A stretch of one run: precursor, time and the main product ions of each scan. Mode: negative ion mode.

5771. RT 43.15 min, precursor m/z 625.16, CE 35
strong (>30%): 301.04 323.04
medium (5-30%): 302.09 324.07 501.15
weak (<5%): 221.04 263.10 287.15 463.09

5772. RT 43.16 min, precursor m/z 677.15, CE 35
strong (>30%): 515.03
medium (5-30%): 516.03
weak (<5%): 496.93

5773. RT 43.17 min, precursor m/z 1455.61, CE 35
strong (>30%): 1411.00 1415.89 1416.71 1421.51 1422.13 1422.88 1423.79 1426.92 1427.78 1428.88 1432.43 1433.33 1434.10 1434.95 1437.86
medium (5-30%): 1401.97 1412.10 1417.57

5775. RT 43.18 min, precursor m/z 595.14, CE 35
strong (>30%): 323.02
medium (5-30%): 271.02 324.03 500.92
weak (<5%): 221.07 272.00 433.06 448.97 526.77 546.99

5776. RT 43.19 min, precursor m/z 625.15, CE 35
strong (>30%): 301.01 323.02
medium (5-30%): 302.08 324.04 500.84
weak (<5%): 221.12 286.93 501.93

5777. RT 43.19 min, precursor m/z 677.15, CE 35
strong (>30%): 514.98
medium (5-30%): 516.12
weak (<5%): 496.93 555.04 594.98

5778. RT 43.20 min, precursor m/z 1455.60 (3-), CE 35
strong (>30%): 1407.96 1413.50 1415.83 1416.69 1417.67 1418.67 1422.59 1423.26 1426.32 1427.28 1428.22 1429.29 1432.92 1433.81 1434.82 1437.35
medium (5-30%): 1405.16 1421.27

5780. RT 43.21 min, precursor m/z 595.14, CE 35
strong (>30%): 323.00
medium (5-30%): 221.00 271.00 323.98 449.02 501.02
weak (<5%): 272.05 433.09 502.04 526.83 546.93

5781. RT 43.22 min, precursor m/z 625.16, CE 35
strong (>30%): 300.99 323.00
medium (5-30%): 220.95 302.02 324.07 500.99
weak (<5%): 287.04 463.16

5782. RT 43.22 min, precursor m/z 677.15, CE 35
strong (>30%): 514.99
medium (5-30%): 496.97 516.01
weak (<5%): 352.92 555.06 594.93

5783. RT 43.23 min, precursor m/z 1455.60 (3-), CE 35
strong (>30%): 1411.05 1412.88 1416.49 1417.21 1418.95 1419.95 1422.26 1423.15 1427.00 1428.03 1429.03 1432.75 1433.61 1434.22 1434.89
medium (5-30%): 1405.00 1412.16 1425.98

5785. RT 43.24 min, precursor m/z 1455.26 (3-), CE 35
strong (>30%): 1412.03 1413.16 1415.77 1416.75 1418.86 1421.47 1422.24 1423.04 1426.53 1427.82 1429.27 1432.85 1433.74 1434.39
medium (5-30%): 1410.55 1417.77 1420.44 1437.52

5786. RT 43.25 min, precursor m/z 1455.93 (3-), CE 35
strong (>30%): 1401.95 1411.55 1413.13 1416.15 1416.96 1417.89 1421.81 1422.84 1423.62 1426.07 1427.04 1428.11 1429.22 1432.64 1433.52 1434.34 1434.98 1437.43

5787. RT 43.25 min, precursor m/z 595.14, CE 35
strong (>30%): 323.09
medium (5-30%): 221.08 271.04 324.02 501.04
weak (<5%): 176.94 179.01 272.13 433.11 449.13 450.03 546.88

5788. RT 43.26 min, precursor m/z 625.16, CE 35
strong (>30%): 301.04 323.02
medium (5-30%): 221.10 302.18 324.11 501.09
weak (<5%): 287.13 449.03

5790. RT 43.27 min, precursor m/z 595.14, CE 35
strong (>30%): 322.95
medium (5-30%): 221.04 270.99 324.02 433.02 500.94
weak (<5%): 179.07 263.01 272.07 449.09 546.87 548.87

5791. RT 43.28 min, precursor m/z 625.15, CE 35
strong (>30%): 301.04 323.04
medium (5-30%): 324.03 500.99
weak (<5%): 221.14 262.97 287.08 302.10 463.13 502.09

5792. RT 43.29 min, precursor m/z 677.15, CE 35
strong (>30%): 515.01
medium (5-30%): 516.07 555.14
weak (<5%): 496.91 556.20 595.04 596.04

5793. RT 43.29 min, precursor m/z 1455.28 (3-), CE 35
strong (>30%): 1412.73 1416.16 1417.01 1418.05 1418.99 1422.30 1423.65 1426.04 1427.31 1428.22 1428.93 1432.43 1433.50 1434.55
medium (5-30%): 1411.57 1413.77 1423.03 1426.70

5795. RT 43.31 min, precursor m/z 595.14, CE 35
strong (>30%): 271.01 322.99
medium (5-30%): 221.10 324.00 433.06 449.09 501.04
weak (<5%): 177.01 271.98 546.91

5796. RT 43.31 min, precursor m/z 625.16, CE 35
strong (>30%): 301.04 322.99
medium (5-30%): 220.96 302.10 324.03 501.04
weak (<5%): 179.08 286.98 449.10 462.98 579.88 605.33

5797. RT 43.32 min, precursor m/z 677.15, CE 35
strong (>30%): 514.98
medium (5-30%): 391.95 496.96 516.01 554.97 556.11 595.08
weak (<5%): 596.00 629.72

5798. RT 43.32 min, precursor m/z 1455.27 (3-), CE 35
strong (>30%): 1412.67 1413.41 1415.59 1416.70 1419.28 1421.42 1422.78 1426.86 1427.60 1428.43 1432.49 1433.49 1434.54 1437.53
medium (5-30%): 1404.99 1411.56 1418.65 1429.46

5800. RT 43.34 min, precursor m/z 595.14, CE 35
strong (>30%): 323.00
medium (5-30%): 271.01 324.08 432.96 500.97 546.97
weak (<5%): 176.86 178.81 221.06 272.05 449.11 501.96 526.86 547.82 548.80 549.82 551.09

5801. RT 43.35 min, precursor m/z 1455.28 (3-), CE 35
strong (>30%): 1412.08 1413.08 1416.67 1417.93 1419.33 1421.67 1422.99 1426.24 1427.14 1427.91 1428.77 1432.55 1433.45 1434.28 1435.06
medium (5-30%): 1415.82 1422.33 1424.07

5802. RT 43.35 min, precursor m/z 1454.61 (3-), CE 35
strong (>30%): 1413.33 1416.13 1417.01 1418.73 1422.05 1423.03 1426.70 1427.72 1428.61 1432.26 1433.37 1434.44
medium (5-30%): 1401.94 1408.67 1419.78 1429.49 1435.35 1438.24

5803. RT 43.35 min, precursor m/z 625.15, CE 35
strong (>30%): 301.07 323.02
medium (5-30%): 221.14 302.12 324.12 463.21 500.94 581.11
weak (<5%): 179.08 271.14 287.11 402.14 449.25 461.32 464.14 578.91

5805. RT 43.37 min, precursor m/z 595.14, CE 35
strong (>30%): 270.97 323.04
medium (5-30%): 324.06 433.08 500.98 546.81 551.06
weak (<5%): 220.91 271.98 434.12 449.01 502.02 511.14 524.87 526.94 547.94 549.10

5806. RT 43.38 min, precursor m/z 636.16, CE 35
strong (>30%): 286.99
medium (5-30%): 347.93 473.33
weak (<5%): 304.07 346.94 348.95 413.06 515.13 588.76 617.42

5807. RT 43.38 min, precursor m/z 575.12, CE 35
strong (>30%): 287.04
medium (5-30%): 288.05 555.13
weak (<5%): 411.25 412.38 528.86 556.09

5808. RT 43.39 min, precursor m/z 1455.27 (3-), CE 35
strong (>30%): 1406.81 1413.07 1415.41 1416.15 1416.85 1418.05 1421.48 1422.52 1423.45 1426.10 1426.93 1427.86 1428.91 1432.36 1433.44 1434.35 1437.66
medium (5-30%): 1419.43

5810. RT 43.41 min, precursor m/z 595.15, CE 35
strong (>30%): 271.02 322.98 433.08
medium (5-30%): 220.97 324.06 434.07 449.02 501.01 511.06 526.98 546.95 547.91 548.89 551.06
weak (<5%): 177.16 272.09 526.30 552.04

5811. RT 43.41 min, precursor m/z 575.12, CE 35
strong (>30%): 286.97
medium (5-30%): 555.28
weak (<5%): 288.08 411.36 528.80

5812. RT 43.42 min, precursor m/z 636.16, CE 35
strong (>30%): 286.98
medium (5-30%): 348.01
weak (<5%): 207.09 270.21 304.09 515.01 568.73 589.53 617.22

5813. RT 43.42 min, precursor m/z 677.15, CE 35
strong (>30%): 514.95
medium (5-30%): 391.98 497.04 516.00 554.96 555.96
weak (<5%): 270.95 283.01 353.15 388.03 404.03 595.14 615.11 629.75 630.97 631.94 658.38

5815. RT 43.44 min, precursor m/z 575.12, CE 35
strong (>30%): 287.00
medium (5-30%): 288.07
weak (<5%): 528.85 555.25

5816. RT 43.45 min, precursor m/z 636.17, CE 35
strong (>30%): 286.99
medium (5-30%): 347.99
weak (<5%): 207.00 304.13 346.99 588.96 618.95

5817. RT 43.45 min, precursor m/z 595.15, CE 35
strong (>30%): 271.14 323.06 433.06 546.89 551.03
medium (5-30%): 221.07 324.15 434.06 500.89 511.07 512.16 524.90 527.06 528.18 547.86 548.93 552.11
weak (<5%): 509.09

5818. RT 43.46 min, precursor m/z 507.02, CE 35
strong (>30%): 287.03
medium (5-30%): 288.05
weak (<5%): 460.62

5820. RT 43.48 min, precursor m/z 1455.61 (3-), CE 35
strong (>30%): 1401.57 1412.20 1416.29 1417.10 1419.00 1422.52 1423.55 1426.11 1427.03 1427.69 1428.85 1432.24 1432.88 1433.66 1434.47
medium (5-30%): 1404.74 1413.05 1429.83

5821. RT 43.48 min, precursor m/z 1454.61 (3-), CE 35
strong (>30%): 1412.83 1415.40 1416.25 1417.94 1419.08 1421.00 1422.17 1422.94 1423.74 1425.87 1426.62 1427.44 1428.27 1429.24 1432.73 1433.80 1434.65
medium (5-30%): 1416.96

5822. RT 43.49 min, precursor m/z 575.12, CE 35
strong (>30%): 286.94
weak (<5%): 288.06 393.18 529.04 555.34

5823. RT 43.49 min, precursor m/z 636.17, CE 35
strong (>30%): 286.97
medium (5-30%): 206.95 303.96 347.87
weak (<5%): 349.06 515.09 544.96 547.28

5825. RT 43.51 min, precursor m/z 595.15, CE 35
strong (>30%): 323.09 433.01 551.09
medium (5-30%): 271.11 434.09 511.12 512.05 527.01 528.13 546.80 547.97 552.15
weak (<5%): 272.08 324.10 501.12 509.15 524.87 548.93

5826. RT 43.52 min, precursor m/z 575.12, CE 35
strong (>30%): 287.00
medium (5-30%): 288.11
weak (<5%): 528.89

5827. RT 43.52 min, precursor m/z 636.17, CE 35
strong (>30%): 287.08
medium (5-30%): 207.06 347.84
weak (<5%): 304.00 348.96 515.10 566.85 588.76 589.61 590.51

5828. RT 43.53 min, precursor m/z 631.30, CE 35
strong (>30%): 306.00 573.25 585.91 612.05 613.09
medium (5-30%): 220.96 323.06 341.08 411.09 469.16 470.32 501.12 563.42 574.12 583.83 595.07 607.85 613.95

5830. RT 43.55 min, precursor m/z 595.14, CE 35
strong (>30%): 322.98 433.02
medium (5-30%): 271.02 434.04 510.99 511.98 527.02 528.08 546.95 548.93 551.07 552.17
weak (<5%): 221.08 227.03 324.08 467.07 469.01 509.20

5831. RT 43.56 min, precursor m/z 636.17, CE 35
strong (>30%): 286.91
medium (5-30%): 207.00 347.88
weak (<5%): 270.07 304.08 306.16 348.90 485.11 515.04 524.77 550.94 566.85 569.14 588.76 589.86 590.86 616.21 618.59

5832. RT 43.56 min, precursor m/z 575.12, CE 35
strong (>30%): 287.00
medium (5-30%): 288.11 528.96
weak (<5%): 327.34 411.35 506.83 531.23

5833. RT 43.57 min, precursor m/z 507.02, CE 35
strong (>30%): 286.97
medium (5-30%): 288.08
weak (<5%): 218.94 438.61 461.08

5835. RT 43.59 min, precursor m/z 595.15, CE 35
strong (>30%): 271.11 323.00 433.10 551.07
medium (5-30%): 324.09 434.07 511.00 511.97 526.99 528.08 546.91 552.00
weak (<5%): 227.09 271.97 509.06 524.82 547.90 548.99

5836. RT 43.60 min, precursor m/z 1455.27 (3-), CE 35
strong (>30%): 1405.26 1413.11 1415.97 1416.87 1418.48 1419.29 1422.24 1423.16 1426.35 1427.24 1428.09 1428.88 1432.36 1433.48 1434.34
medium (5-30%): 1412.21 1421.51 1429.94

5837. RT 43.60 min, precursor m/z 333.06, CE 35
strong (>30%): 286.96
medium (5-30%): 274.80
weak (<5%): 288.00

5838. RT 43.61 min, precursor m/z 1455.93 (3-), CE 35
strong (>30%): 1412.06 1416.05 1416.81 1417.52 1418.44 1421.84 1423.02 1426.87 1427.82 1428.69 1432.33 1433.42 1434.24
medium (5-30%): 1406.06 1411.14 1412.98 1419.31 1434.95

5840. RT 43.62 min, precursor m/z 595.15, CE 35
strong (>30%): 322.99 433.08 551.00
medium (5-30%): 270.99 324.00 434.09 511.09 512.14 526.96 528.16 552.01
weak (<5%): 221.01 227.18 272.03 469.12 509.09 524.83 546.98

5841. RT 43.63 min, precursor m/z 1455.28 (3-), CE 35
strong (>30%): 1406.72 1412.29 1413.16 1415.75 1416.55 1417.38 1422.16 1422.97 1426.89 1427.77 1428.56 1429.34 1432.39 1433.38 1434.11
medium (5-30%): 1419.22 1434.91 1437.63

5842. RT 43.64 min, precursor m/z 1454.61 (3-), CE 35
strong (>30%): 1412.16 1416.42 1417.35 1418.92 1421.56 1422.38 1423.14 1426.27 1426.93 1427.81 1428.70 1432.17 1433.30 1434.36
medium (5-30%): 1410.37 1412.99 1415.37 1429.50

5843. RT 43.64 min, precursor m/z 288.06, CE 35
strong (>30%): 150.94
medium (5-30%): 151.96 218.95 220.89
weak (<5%): 124.94 228.83 230.84 268.99

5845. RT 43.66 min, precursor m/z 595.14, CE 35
strong (>30%): 323.07 433.07 551.07
medium (5-30%): 271.01 434.19 511.06 512.16 524.84 526.99 552.08
weak (<5%): 220.99 272.04 324.12 509.04 528.06 546.95 547.96 549.04
